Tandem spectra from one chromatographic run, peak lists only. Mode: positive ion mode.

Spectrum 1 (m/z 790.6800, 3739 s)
184.0205 999
185.0038 179
186.0348 38
605.5952 145
649.6042 95
747.6007 66
771.9115 31
772.8044 102
790.6779 43

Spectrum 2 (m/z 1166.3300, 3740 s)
282.9645 145
431.0854 157
1117.2406 999
1131.3392 497
1148.1632 170

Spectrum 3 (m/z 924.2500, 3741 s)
206.9664 91
237.0132 999
237.9991 386
239.0060 268
281.0797 74
311.1885 180
313.0495 74
341.0500 77
355.1540 110
371.1742 128
373.1434 66
385.1592 82
429.4358 81
431.1500 62
535.1344 95
609.2168 68
864.8014 119
906.8617 107

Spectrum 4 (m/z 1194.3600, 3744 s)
266.9783 348
283.0102 345
342.9667 806
356.0914 282
357.1268 540
358.0460 249
375.1101 301
431.0536 463
505.2333 313
506.2172 374
835.8512 244
1105.2444 265
1116.2649 453
1117.3684 965
1131.3029 505
1135.9165 258
1176.0989 999
1177.1498 311

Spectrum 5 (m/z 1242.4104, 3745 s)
491.3886 374
528.4509 366
632.4711 407
801.8433 822
835.6710 621
850.2223 647
859.5682 450
872.8943 367
955.2345 552
1012.0542 363
1054.8893 701
1102.9086 675
1142.0295 898
1173.4792 364
1183.0996 714
1183.8306 555
1185.1560 704
1226.2274 999

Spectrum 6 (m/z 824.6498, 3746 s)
184.0559 803
184.7744 59
639.6807 32
641.7396 51
644.7682 36
683.7078 999
764.6716 271
765.6404 333
806.7885 43

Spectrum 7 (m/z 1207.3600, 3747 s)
355.2017 346
583.2761 272
607.7444 418
609.2003 274
733.8745 296
787.0808 342
791.8600 345
800.3175 343
819.2963 320
837.5459 328
931.8112 809
1097.7480 310
1117.3523 208
1147.0835 801
1148.1373 520
1165.6750 360
1189.1281 348
1191.3247 999

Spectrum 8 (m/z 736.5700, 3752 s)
124.9991 63
184.0723 999
185.0759 246
186.0766 109

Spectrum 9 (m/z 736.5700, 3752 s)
184.0076 999
184.9948 306
186.0406 140
551.6008 31
612.6492 88
673.4789 37
691.5277 121
701.6276 49
718.6827 46

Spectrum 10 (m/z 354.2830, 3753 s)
103.0545 999
175.0472 719
336.3827 71
337.2346 308

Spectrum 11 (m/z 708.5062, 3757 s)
184.0721 207
185.0758 56
439.1999 32
495.2630 588
551.3250 999
607.3873 662
663.4486 151
708.5074 31

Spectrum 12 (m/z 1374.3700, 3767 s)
135.0657 279
180.0194 240
247.7567 283
249.2466 243
292.2646 280
313.7868 234
320.6695 267
412.0332 259
498.6978 247
573.8369 229
778.0305 319
895.6059 234
993.7198 289
1111.8645 237
1155.3868 397
1244.0896 406
1297.5668 999
1330.0950 285

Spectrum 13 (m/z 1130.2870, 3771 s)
250.8706 180
267.0333 215
281.0605 299
282.0025 128
340.9544 551
341.9779 383
355.0127 941
356.0062 399
371.0959 999
372.1533 355
429.0288 476
430.0335 398
445.0862 796
446.1235 491
503.1257 152
519.1441 270
520.2323 242
1029.5688 122

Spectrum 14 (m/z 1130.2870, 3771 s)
250.9120 90
266.9821 336
281.0861 317
324.9746 153
341.0103 584
355.0511 911
371.0969 999
415.1201 46
429.1666 586
445.1002 938
503.1489 237
519.2192 195
1028.5413 135
1029.7198 39
1084.7490 103
1085.8256 51
1112.1653 84
1113.1259 47

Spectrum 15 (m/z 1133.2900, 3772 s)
267.0334 335
281.0438 305
341.0394 685
342.0574 323
343.0353 324
355.1097 832
356.0337 999
357.1025 384
371.0870 926
372.0962 622
373.0775 360
429.1446 435
430.1760 456
431.0749 409
445.1885 432
446.1953 688
447.1656 672
448.1116 371

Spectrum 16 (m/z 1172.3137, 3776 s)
521.2904 633
566.4626 471
808.4978 580
836.0659 762
846.8733 682
914.6447 498
1014.1257 553
1018.2285 677
1057.1207 810
1072.4324 579
1073.0820 550
1077.6658 654
1099.5077 675
1113.0275 619
1114.2136 574
1121.3148 492
1154.7167 751
1155.6261 999

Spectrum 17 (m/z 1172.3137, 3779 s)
511.4468 164
523.5363 165
700.8729 297
747.7388 144
784.7498 166
812.8104 147
819.0164 163
853.9607 134
1031.7678 231
1067.7462 223
1086.9728 145
1109.9984 247
1112.1586 811
1113.3800 264
1126.8340 999
1128.9894 168
1154.1406 952
1155.4274 175

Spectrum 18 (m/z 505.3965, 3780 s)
221.0510 67
223.2307 60
281.1053 280
282.0896 188
283.0366 538
343.1375 85
416.2280 70
417.1581 202
445.4485 84
446.4410 102
447.3782 149
459.5318 88
460.3850 273
461.4495 85
469.4580 96
487.4447 999
488.4007 304
497.0429 93

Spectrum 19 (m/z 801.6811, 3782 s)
184.0375 999
660.6919 131
783.7852 186

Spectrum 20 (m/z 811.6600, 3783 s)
183.9881 228
627.6079 39
628.6274 53
670.7163 89
750.7765 51
751.6335 648
752.5956 999
753.3527 43
793.6949 59

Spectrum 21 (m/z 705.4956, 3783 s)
184.0723 120
327.0765 999
453.2168 878
579.3568 475
705.4966 119

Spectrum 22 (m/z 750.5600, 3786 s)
184.0721 638
185.0758 144
186.0767 57
453.2164 55
579.3565 274
626.5804 218
705.4963 999
750.5678 54

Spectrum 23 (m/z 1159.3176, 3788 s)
341.0977 540
355.0903 836
371.1423 610
372.1352 647
429.2135 543
445.1357 622
446.3112 326
824.2640 268
835.7535 379
838.1095 244
930.6982 375
996.9547 680
997.8156 420
1057.8719 293
1099.1189 272
1099.8896 425
1141.0259 999
1141.9141 289

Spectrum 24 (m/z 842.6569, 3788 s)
183.9836 999
184.8566 37
656.7068 40
657.6096 375
757.6635 99
782.6870 72
783.6522 86
784.7562 79
824.7904 81

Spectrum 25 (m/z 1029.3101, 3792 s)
163.0583 37
223.0630 45
237.0778 999
238.0785 347
239.0740 204
240.0793 33

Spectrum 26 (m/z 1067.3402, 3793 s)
430.4026 711
431.2415 443
615.6295 370
758.6927 964
778.9185 339
786.6455 755
795.7854 466
799.8992 415
819.0656 494
909.8184 362
927.8802 598
938.7933 398
950.6863 600
1012.6127 999
1013.9449 423
1023.5809 356
1050.1708 950
1051.1115 848

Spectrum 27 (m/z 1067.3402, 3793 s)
430.3656 318
659.5508 188
731.6945 326
757.7180 999
758.6808 297
759.7704 201
785.6820 624
786.6346 249
835.9424 204
836.8269 584
979.1475 236
1006.0476 188
1007.8973 251
1010.3164 176
1011.7302 678
1023.9122 200
1049.0251 809
1050.0569 439

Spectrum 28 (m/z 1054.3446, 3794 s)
237.0588 50
355.1165 114
403.2817 90
563.5356 48
573.5071 48
681.3423 45
754.8555 40
806.6697 54
837.7543 52
838.7610 52
874.9956 42
964.1925 52
977.2246 999
993.9327 51
994.9147 68
997.8805 45
1035.9572 410
1037.0187 325

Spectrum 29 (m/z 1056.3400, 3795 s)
266.9850 98
342.0526 148
356.1319 108
518.7631 130
532.5380 129
614.0702 99
733.6263 86
756.4055 108
767.9738 145
782.7181 105
825.7415 85
978.5205 97
979.4340 999
984.9768 101
995.8788 241
997.1587 131
1037.9741 343
1039.0583 338

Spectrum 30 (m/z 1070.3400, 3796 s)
281.1667 958
326.2245 430
341.1255 411
355.0882 595
371.6904 655
429.1298 899
444.9682 999
767.7822 487
823.7057 445
843.9281 412
865.6652 520
914.1476 467
929.8475 597
934.0707 415
959.0590 446
971.2522 421
985.6870 585
1010.1375 726

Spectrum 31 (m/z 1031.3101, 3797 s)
223.0637 58
224.0623 31
237.0777 999
238.0783 528
239.0745 536
240.0761 149
241.0707 49
311.0979 42
313.0932 33

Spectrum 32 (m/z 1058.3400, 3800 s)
238.0693 138
534.2568 121
541.6245 121
651.4211 142
656.6443 125
791.6818 99
801.7546 116
810.1005 133
860.5979 97
862.1935 116
870.0687 91
913.1151 95
981.2440 999
996.0336 110
997.9835 92
998.8741 200
1040.0850 252
1040.9811 282

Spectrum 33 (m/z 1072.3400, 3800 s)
341.0855 271
342.1202 269
355.0862 366
356.1797 376
371.1100 999
372.2353 373
429.2245 530
431.1416 274
443.4435 331
445.1484 399
446.2258 447
972.7286 469
995.1615 561
1011.9799 847
1012.8956 313
1037.3486 372
1054.1105 950
1055.1074 511

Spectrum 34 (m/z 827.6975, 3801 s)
183.9823 999
686.6783 166
767.6429 136
768.6174 97
783.5593 33
809.0070 39
809.7639 236

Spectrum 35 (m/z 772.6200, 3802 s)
183.9822 999
196.9941 160
367.3036 45
378.2913 151
381.3271 42
390.2940 114
392.1792 119
395.3843 66
406.4106 152
434.3703 51
631.6323 805
711.6376 58
712.6017 616
713.5868 521
727.6262 147
729.5514 180
753.8542 77
754.7103 256

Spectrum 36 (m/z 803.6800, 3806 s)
184.0208 999
185.0121 227
185.9937 77
661.6836 34
662.6785 469
679.6617 50
744.6489 36
759.5397 133
760.5712 149
784.7747 91
785.7637 221

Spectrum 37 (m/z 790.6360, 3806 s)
184.0021 999
185.0358 181
186.1381 35
605.6311 50
606.6573 454
650.5851 120
666.7269 49
667.7299 61
748.6628 56
773.7882 36

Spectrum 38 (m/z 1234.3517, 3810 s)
341.0214 388
537.5338 360
619.3937 248
684.6268 300
751.5312 344
830.8030 328
859.9512 221
876.5538 293
897.6211 355
943.9741 320
989.1793 342
1059.6488 300
1105.1910 213
1110.3787 303
1185.9058 999
1189.3135 230
1217.4984 615
1218.5597 374

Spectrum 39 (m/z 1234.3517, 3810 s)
281.0852 235
355.1539 218
423.4359 362
429.1638 321
599.4484 230
824.9432 246
827.9994 406
888.9686 354
914.8116 233
996.9072 239
1111.1548 262
1149.1870 283
1162.1650 257
1190.0012 262
1197.7393 214
1204.5975 282
1216.1770 999
1217.0892 950

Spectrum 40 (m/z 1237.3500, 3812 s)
430.1675 541
611.3832 267
630.3011 249
687.4921 428
741.7573 276
790.2988 350
814.6713 453
835.7369 273
875.6434 354
922.5824 596
1018.7977 402
1057.5017 258
1097.5958 287
1177.3394 409
1188.4681 999
1202.0933 542
1219.2748 446
1220.1654 289

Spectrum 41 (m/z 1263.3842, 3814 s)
282.0142 178
283.2501 136
339.0834 144
341.0187 140
355.1547 634
356.1332 462
429.2048 999
430.0757 219
445.2038 149
503.2775 136
504.4268 206
505.2746 181
809.7056 171
948.8468 132
1187.3130 248
1201.4552 772
1204.2172 215
1246.4197 144

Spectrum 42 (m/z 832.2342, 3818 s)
149.0443 360
167.0547 80
184.0725 105
221.0836 426
225.0420 198
239.0941 214
281.0502 356
285.0086 264
299.0608 465
341.0168 172
344.9753 106
355.0686 999
356.0692 89
359.0274 262
400.9835 100
415.0353 230
418.9939 51
429.0875 59

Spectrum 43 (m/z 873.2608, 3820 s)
184.0476 133
599.6039 488
617.2206 54
687.7504 130
688.7577 77
689.7487 88
731.6761 109
732.6265 109
809.6638 81
811.1835 64
812.8839 69
813.7209 999
814.7291 612
827.6066 107
829.5898 101
836.8497 64
854.8644 400
855.7699 242

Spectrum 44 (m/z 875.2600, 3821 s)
184.0504 66
463.1664 51
575.4796 33
601.5217 170
689.7523 34
692.8627 62
733.6412 999
734.6593 542
751.8191 48
756.7461 42
815.6282 157
816.7811 109
829.8423 66
831.6759 953
832.6764 538
847.1340 37
856.8373 97
857.6918 87

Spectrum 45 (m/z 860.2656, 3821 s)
91.0539 117
98.8943 55
110.0209 129
119.0857 74
120.0944 53
120.9656 594
124.9997 73
146.9806 292
172.1027 59
184.0722 999
207.9967 786
214.1012 68
248.9791 72
280.2620 69
489.2403 107
497.1533 70
773.5181 104

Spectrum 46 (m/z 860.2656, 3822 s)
183.9938 99
207.9533 142
355.1079 183
652.5627 121
653.5807 197
674.6224 591
675.6372 759
677.5894 142
772.6145 491
773.5807 381
799.9885 239
800.6434 281
801.6415 999
803.2072 393
804.4348 228
816.7211 159
841.8273 345
842.7047 191

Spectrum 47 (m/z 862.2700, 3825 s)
184.0616 53
208.0069 65
355.0740 51
357.1209 50
654.8826 47
655.6393 186
676.6143 90
677.6340 500
678.7800 62
679.7458 51
775.5884 310
801.6228 77
802.7307 999
803.7479 781
826.0466 57
835.0004 48
843.8386 73
844.6210 176

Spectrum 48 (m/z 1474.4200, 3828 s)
599.5486 254
600.5782 37
601.5758 258
855.5188 66
857.6238 123
873.6205 839
874.6561 150
875.6349 999

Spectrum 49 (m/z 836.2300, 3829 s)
146.9807 152
149.0439 155
184.0722 124
221.0825 139
223.0790 72
281.0489 76
283.0465 80
299.0594 98
300.0600 73
301.0566 92
355.0675 161
356.0679 145
357.0654 264
358.0658 92
652.5958 999
653.6006 384
776.5860 346
777.5939 114

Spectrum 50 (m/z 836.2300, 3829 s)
281.0648 50
282.0710 38
283.0758 55
355.1035 145
356.1159 154
357.0858 249
358.1118 115
359.1301 56
431.1481 37
505.2240 40
506.2126 30
651.6294 154
652.6821 39
653.7451 31
776.7043 999
777.6793 510

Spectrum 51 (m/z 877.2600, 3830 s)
183.9936 287
575.6934 59
603.6285 90
694.7595 94
735.7729 999
736.7019 991
753.8608 60
756.6228 53
795.8151 74
796.9656 49
800.5786 56
817.8457 143
818.6722 89
819.7483 66
833.5164 260
834.7614 119
859.0032 232
859.8231 283

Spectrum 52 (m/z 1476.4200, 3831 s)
599.8065 228
600.7458 278
601.5803 445
602.6475 350
603.6276 124
604.2993 51
755.7185 35
847.7229 37
856.5769 55
873.6147 537
874.6228 786
875.5780 999
876.6218 844
877.5859 514
1420.9597 42

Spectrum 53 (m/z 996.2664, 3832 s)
207.0610 44
237.0679 999
266.9858 42
281.0947 49
311.1027 165
341.0850 56
355.1348 136
371.1298 118
385.0754 68
429.1508 88
445.2188 71
459.2052 61
503.1463 53
533.2343 32
607.2092 55
681.2809 61
977.9424 57

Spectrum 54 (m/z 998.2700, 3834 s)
105.8931 30
223.0616 95
237.0777 999
238.0781 243
239.0749 195
299.0592 35
572.5283 30

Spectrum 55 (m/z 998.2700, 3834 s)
236.9909 999
237.9943 357
239.0826 253
281.0300 68
311.1168 135
312.0699 72
313.1683 71
354.9904 102
357.1938 79
371.1371 79
385.1246 63
445.2643 109
459.2260 80
683.1057 82
835.7799 214
836.7273 99
979.9059 79
980.8436 68

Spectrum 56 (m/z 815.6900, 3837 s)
184.0183 999
184.9653 112
630.7012 50
796.8496 53
797.7371 176

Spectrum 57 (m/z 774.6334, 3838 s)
184.0418 999
221.0680 40
295.0897 32
369.1194 30
390.3029 78
633.6799 488
650.6692 69
731.5933 141
756.7134 82
757.4047 47

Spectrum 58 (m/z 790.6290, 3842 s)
184.0373 999
185.0550 86
605.6108 802
649.6069 137
666.6096 61
747.6017 51
771.8866 33
772.8121 46

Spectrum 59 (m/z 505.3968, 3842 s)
192.9856 71
221.1960 79
281.0290 441
281.9687 285
283.0554 559
341.1348 76
343.0168 208
374.2990 68
391.4001 63
417.1338 456
431.4106 74
445.4471 236
447.3570 138
460.3899 352
469.5247 134
487.4720 999
488.2665 254
496.9059 91

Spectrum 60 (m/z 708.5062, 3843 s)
184.0722 130
185.0759 38
407.3143 33
439.2033 36
495.2634 607
551.3254 999
607.3877 653
663.4500 151

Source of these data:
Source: Mus musculus
Mass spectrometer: LTQ Orbitrap Velos
Time: 7 days
Material: lung
Method: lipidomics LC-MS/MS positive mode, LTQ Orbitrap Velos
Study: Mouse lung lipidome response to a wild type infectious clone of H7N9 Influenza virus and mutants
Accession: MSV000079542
